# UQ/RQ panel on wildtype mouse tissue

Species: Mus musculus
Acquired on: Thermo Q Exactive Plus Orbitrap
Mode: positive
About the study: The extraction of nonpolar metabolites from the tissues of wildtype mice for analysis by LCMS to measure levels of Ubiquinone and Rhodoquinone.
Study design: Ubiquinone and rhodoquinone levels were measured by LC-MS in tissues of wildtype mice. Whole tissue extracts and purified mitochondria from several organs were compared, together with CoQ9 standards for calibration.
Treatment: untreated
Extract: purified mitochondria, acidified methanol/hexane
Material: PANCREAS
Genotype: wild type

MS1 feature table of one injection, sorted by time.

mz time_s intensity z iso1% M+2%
912.577 107 3.1e4 1 45 -
798.532 107 2.2e4 - - -
830.559 107 3.1e4 1 52 -
807.566 107 2.7e4 - - -
731.587 107 2.3e4 - - -
873.568 107 2.2e4 - - -
880.610 107 5.6e4 - - -
774.623 108 4.2e4 - - -
853.509 108 2.6e4 - - -
833.588 108 3.1e4 - - -
927.515 108 2.7e4 - - -
829.517 108 2.7e4 - - -
817.671 108 6.0e4 - - -
872.572 108 3.7e4 - - -
804.553 108 3.6e4 - - -
878.560 108 2.9e4 - - -
807.564 108 2.7e4 - - -
875.729 108 2.7e4 - - -
820.598 108 2.3e4 - - -
806.546 109 4.5e4 - - -
788.736 109 3.1e4 - - -
886.552 109 3.1e4 - - -
626.522 109 3.4e4 - - -
732.542 109 2.8e4 - - -
765.626 109 3.7e4 - - -
798.544 109 2.4e4 - - -
797.570 109 2.4e4 - - -
856.548 109 2.2e4 - - -
927.529 110 2.5e4 - - -
881.510 110 2.4e4 - - -
844.622 110 2.9e4 - - -
881.592 110 2.5e4 - - -
928.606 110 4.0e4 - - -
749.509 110 3.0e4 - - -
944.478 110 2.8e4 - - -
802.650 110 3.2e4 - - -
868.458 111 2.6e4 - - -
930.621 111 2.3e4 - - -
886.548 111 3.1e4 - - -
807.564 111 2.5e4 - - -
878.567 111 3.1e4 - - -
834.242 111 2.9e4 - - -
731.590 111 2.2e4 - - -
754.549 111 2.6e4 - - -
830.562 112 2.3e4 - - -
833.244 112 3.2e4 - - -
868.456 112 2.3e4 - - -
931.516 112 3.6e4 1 75 -
854.588 112 3.2e4 - - -
884.530 112 2.7e4 - - -
903.592 112 2.6e4 - - -
806.560 113 4.6e4 - - -
877.567 113 3.3e4 - - -
868.478 113 2.3e4 1 53 -
708.504 113 2.8e4 - - -
834.240 113 2.6e4 - - -
865.574 113 2.4e4 - - -
741.524 113 2.2e4 - - -
927.527 113 2.2e4 - - -
815.703 113 4.7e4 - - -
861.543 114 2.9e4 - - -
731.609 114 2.3e4 - - -
731.589 114 2.2e4 - - -
765.605 114 3.2e4 - - -
788.737 114 2.4e4 - - -
834.512 114 2.5e4 - - -
631.556 114 2.6e4 - - -
932.520 114 2.4e4 - - -
816.559 115 3.3e4 - - -
861.533 115 3.0e4 - - -
772.585 115 4.2e4 - - -
732.547 115 2.9e4 - - -
881.594 115 2.6e4 - - -
820.598 115 2.4e4 - - -
886.553 115 3.2e4 - - -
928.581 116 3.6e4 1 65 -
880.612 116 5.6e4 - - -
944.481 116 2.6e4 - - -
815.681 116 5.5e4 - - -
844.477 116 2.4e4 - - -
802.654 116 3.0e4 - - -
732.556 116 2.6e4 - - -
834.251 116 2.5e4 - - -
861.524 117 3.1e4 - - -
881.509 117 2.4e4 - - -
928.608 117 4.0e4 - - -
875.488 117 3.1e4 - - -
774.626 117 4.5e4 1 40 -
875.736 117 3.6e4 - - -
835.606 117 2.7e4 - - -
866.651 117 2.2e4 1 61 -
720.564 118 5.8e4 - - -
731.594 118 2.6e4 - - -
886.569 118 2.5e4 - - -
878.581 118 4.3e4 - - -
800.554 118 2.2e4 - - -
615.467 118 7.3e4 - - -
802.633 118 3.6e4 - - -
866.677 118 2.6e4 - - -
862.537 118 4.5e4 - - -
856.589 118 2.8e4 - - -
903.589 118 2.6e4 - - -
772.596 118 4.8e4 - - -
754.557 118 3.3e4 - - -
829.519 118 2.5e4 - - -
616.467 118 3.7e4 - - -
928.582 118 3.1e4 - - -
827.569 118 2.3e4 - - -
932.515 118 2.2e4 - - -
798.534 119 3.5e4 - - -
912.582 119 3.0e4 - - -
884.529 119 2.5e4 - - -
834.594 119 6.5e4 1 46 -
813.679 119 4.4e4 - - -
929.577 119 2.7e4 - - -
788.919 119 2.5e4 - - -
720.559 119 5.9e4 - - -
830.562 119 4.0e4 - - -
834.241 119 2.4e4 - - -
802.635 119 3.2e4 - - -
799.546 119 2.6e4 - - -
732.549 119 3.6e4 - - -
903.567 119 2.3e4 - - -
815.685 120 5.7e4 - - -
601.519 120 2.8e4 - - -
833.251 120 2.5e4 - - -
943.484 120 2.7e4 - - -
834.251 120 2.2e4 - - -
928.608 120 3.4e4 - - -
844.618 120 2.9e4 - - -
886.552 120 3.2e4 - - -
708.500 121 2.6e4 - - -
864.551 121 3.4e4 - - -
903.593 121 2.8e4 - - -
861.535 121 2.9e4 - - -
768.845 122 2.3e4 - - -
878.570 122 3.0e4 - - -
834.250 122 2.7e4 - - -
774.607 122 3.9e4 - - -
815.699 123 5.4e4 - - -
878.582 123 3.5e4 - - -
768.847 123 2.3e4 - - -
922.726 124 3.1e4 - - -
852.517 124 2.9e4 - - -
875.488 124 2.5e4 - - -
800.549 124 2.5e4 - - -
802.665 124 3.1e4 - - -
856.587 124 2.3e4 - - -
928.609 124 2.9e4 - - -
926.538 125 3.7e4 - - -
835.617 125 2.7e4 - - -
828.508 125 4.2e4 - - -
912.577 125 3.2e4 - - -
798.537 125 3.1e4 - - -
884.533 125 2.5e4 - - -
815.703 125 5.5e4 - - -
875.497 125 2.7e4 - - -
820.590 125 2.5e4 - - -
797.575 125 2.5e4 - - -
875.727 125 2.5e4 - - -
802.637 126 3.4e4 - - -
852.509 126 2.6e4 - - -
831.556 126 2.2e4 - - -
626.520 126 2.9e4 - - -
772.583 126 4.8e4 - - -
834.242 126 2.4e4 - - -
774.604 127 3.8e4 - - -
875.489 127 3.0e4 - - -
861.529 127 2.6e4 - - -
760.224 127 4.7e4 - - -
928.607 127 3.4e4 - - -
878.571 127 3.9e4 - - -
856.569 127 2.2e4 - - -
626.525 128 3.0e4 - - -
864.545 128 3.4e4 - - -
802.648 128 3.1e4 - - -
866.679 128 3.0e4 - - -
854.589 128 2.6e4 - - -
748.611 128 6.3e4 - - -
815.682 129 6.6e4 - - -
700.529 129 2.9e4 - - -
600.511 129 3.3e4 - - -
692.506 129 4.0e4 1 36 -
864.533 129 2.6e4 - - -
879.578 129 2.5e4 - - -
829.521 129 2.5e4 - - -
620.436 130 3.1e4 - - -
691.503 130 5.8e4 - - -
875.497 130 2.7e4 - - -
946.561 130 2.4e4 - - -
860.525 130 4.6e4 - - -
749.641 131 4.0e4 - - -
854.587 131 3.4e4 - - -
779.569 131 2.3e4 - - -
774.639 131 6.1e4 - - -
835.616 131 5.5e4 - - -
926.522 131 4.1e4 - - -
831.567 131 4.7e4 - - -
857.577 131 2.5e4 - - -
856.590 131 5.9e4 - - -
866.677 131 5.2e4 1 59 -
788.919 131 4.2e4 1 59 -
731.611 131 3.5e4 - - -
946.576 131 3.4e4 - - -
853.554 131 2.5e4 - - -
796.577 131 8.0e4 - - -
799.541 131 5.8e4 - - -
872.571 131 4.0e4 1 70 -
850.550 131 3.4e4 - - -
741.528 131 3.2e4 - - -
733.562 131 2.6e4 - - -
723.505 131 2.4e4 - - -
875.487 132 3.2e4 - - -
933.534 132 2.5e4 - - -
824.628 132 3.8e4 - - -
722.503 132 2.2e4 - - -
772.596 132 5.8e4 - - -
896.708 132 5.2e4 1 57 -
645.481 132 4.7e4 - - -
860.514 132 3.8e4 - - -
879.588 132 3.8e4 - - -
810.912 132 3.2e4 - - -
683.386 132 2.2e4 - - -
931.515 132 4.9e4 - - -
860.613 132 4.7e4 1 54 -
626.480 132 4.5e4 - - -
829.549 132 4.4e4 - - -
669.503 132 4.3e4 - - -
743.555 132 4.2e4 - - -
854.578 132 3.8e4 - - -
886.758 132 2.8e4 - - -
842.665 132 2.5e4 - - -
744.277 132 2.5e4 - - -
623.476 132 2.5e4 - - -
605.453 132 2.4e4 - - -
867.659 132 2.2e4 - - -
737.579 132 2.2e4 - - -
948.742 132 7.3e4 1 57 -
732.547 132 4.8e4 - - -
864.637 132 3.8e4 - - -
820.592 132 3.1e4 - - -
678.474 132 2.6e4 1 60 -
665.447 132 2.2e4 - - -
928.766 132 3.1e4 - - -
615.404 132 2.7e4 - - -
894.692 132 2.4e4 - - -
815.677 133 7.9e4 - - -
878.585 133 7.4e4 - - -
852.558 133 5.6e4 - - -
848.551 133 3.8e4 1 52 -
614.399 133 3.7e4 - - -
604.454 133 3.3e4 - - -
797.594 133 3.2e4 - - -
600.515 133 3.1e4 - - -
890.453 133 2.6e4 - - -
898.723 133 2.3e4 1 63 -
803.524 133 8.2e4 - - -
805.552 133 8.1e4 - - -
630.549 133 8.0e4 - - -
774.618 133 5.6e4 1 45 -
801.557 133 4.1e4 - - -
952.771 133 3.7e4 - - -
721.595 133 3.4e4 - - -
720.580 133 7.7e4 - - -
857.594 133 3.1e4 - - -
933.527 133 2.6e4 - - -
773.607 133 2.4e4 - - -
646.485 133 2.3e4 1 42 -
765.621 133 7.7e4 - - -
914.759 133 2.4e4 - - -
749.620 133 3.9e4 - - -
884.748 133 3.2e4 - - -
875.488 133 3.1e4 - - -
877.564 133 3.9e4 - - -
835.610 134 5.0e4 - - -
741.534 134 2.6e4 - - -
829.531 134 2.9e4 - - -
797.589 134 2.5e4 - - -
815.687 134 7.3e4 - - -
802.642 134 2.7e4 - - -
862.535 134 4.4e4 - - -
928.582 134 3.9e4 - - -
903.565 134 3.2e4 - - -
946.571 134 2.8e4 - - -
601.516 134 2.4e4 - - -
832.247 134 3.3e4 - - -
744.831 134 2.6e4 - - -
860.505 134 5.7e4 - - -
833.244 134 3.1e4 - - -
864.530 134 2.9e4 - - -
680.479 134 2.7e4 - - -
932.519 134 2.4e4 - - -
813.678 135 3.9e4 - - -
828.511 135 3.9e4 - - -
890.605 136 4.7e4 - - -
802.522 136 3.0e4 - - -
749.525 136 2.5e4 - - -
799.548 136 2.2e4 - - -
835.602 136 2.4e4 - - -
865.570 137 2.2e4 - - -
601.520 138 2.8e4 - - -
875.497 138 2.5e4 - - -
815.681 138 5.0e4 - - -
884.533 139 2.5e4 - - -
842.565 139 5.0e4 - - -
864.546 139 3.5e4 - - -
852.503 139 2.6e4 - - -
722.500 139 2.2e4 - - -
854.590 139 2.2e4 - - -
886.547 139 2.8e4 - - -
774.553 139 2.6e4 - - -
844.453 139 2.3e4 - - -
820.598 140 2.5e4 - - -
704.548 140 2.7e4 - - -
907.616 140 6.5e4 - - -
600.511 140 3.7e4 - - -
957.525 140 2.6e4 - - -
865.583 140 2.2e4 - - -
815.682 140 5.6e4 - - -
828.506 140 4.5e4 - - -
852.517 140 2.4e4 - - -
880.614 141 4.8e4 - - -
832.592 141 3.6e4 - - -
864.553 141 3.0e4 - - -
860.521 141 7.0e4 - - -
774.554 141 2.8e4 - - -
854.591 141 2.4e4 - - -
933.536 141 2.2e4 - - -
804.555 141 3.0e4 - - -
820.601 142 2.6e4 - - -
814.647 142 7.0e4 - - -
903.591 142 3.4e4 - - -
861.533 142 3.3e4 - - -
774.617 142 2.6e4 - - -
878.561 143 3.1e4 - - -
875.490 143 2.9e4 - - -
944.481 143 2.3e4 - - -
708.505 143 3.3e4 - - -
815.547 143 2.8e4 - - -
772.586 143 4.3e4 - - -
813.682 143 3.8e4 - - -
852.503 143 2.5e4 - - -
890.453 143 2.3e4 - - -
865.577 144 2.6e4 - - -
731.607 144 2.5e4 - - -
815.682 144 5.0e4 - - -
834.242 144 2.7e4 - - -
844.619 144 3.0e4 - - -
720.559 145 3.9e4 - - -
881.595 145 2.2e4 - - -
820.598 145 2.4e4 - - -
878.563 145 3.2e4 - - -
881.510 145 2.8e4 - - -
957.525 145 2.4e4 - - -
928.605 145 3.4e4 - - -
814.540 146 6.5e4 - - -
926.530 146 4.1e4 - - -
834.513 146 2.7e4 - - -
854.588 146 2.4e4 - - -
861.531 147 3.0e4 - - -
864.551 147 2.9e4 - - -
834.247 147 2.8e4 - - -
815.683 147 5.0e4 - - -
830.566 148 2.3e4 - - -
890.452 148 2.3e4 - - -
772.591 148 4.0e4 - - -
700.528 148 2.2e4 1 44 -
854.589 148 2.5e4 - - -
820.598 148 2.7e4 - - -
815.682 149 4.4e4 - - -
931.510 149 3.1e4 - - -
815.705 150 4.4e4 - - -
942.479 150 3.0e4 - - -
820.586 150 2.2e4 - - -
826.566 150 2.4e4 - - -
943.484 151 2.4e4 - - -
830.557 151 2.4e4 - - -
802.523 151 2.2e4 - - -
813.699 151 4.6e4 - - -
864.553 151 3.1e4 - - -
772.593 151 4.2e4 - - -
731.612 152 2.2e4 - - -
820.593 152 2.7e4 - - -
932.520 152 2.2e4 - - -
957.526 152 2.4e4 - - -
815.682 152 4.8e4 - - -
944.476 153 2.3e4 - - -
815.696 153 5.7e4 - - -
775.551 153 2.5e4 - - -
772.586 153 4.8e4 - - -
741.529 154 2.2e4 - - -
755.563 154 2.2e4 - - -
881.511 154 3.0e4 - - -
864.537 154 2.6e4 - - -
912.576 155 3.5e4 - - -
866.654 155 2.4e4 - - -
773.609 155 2.3e4 - - -
800.554 155 2.4e4 - - -
878.580 155 4.9e4 1 45 -
880.615 155 4.3e4 - - -
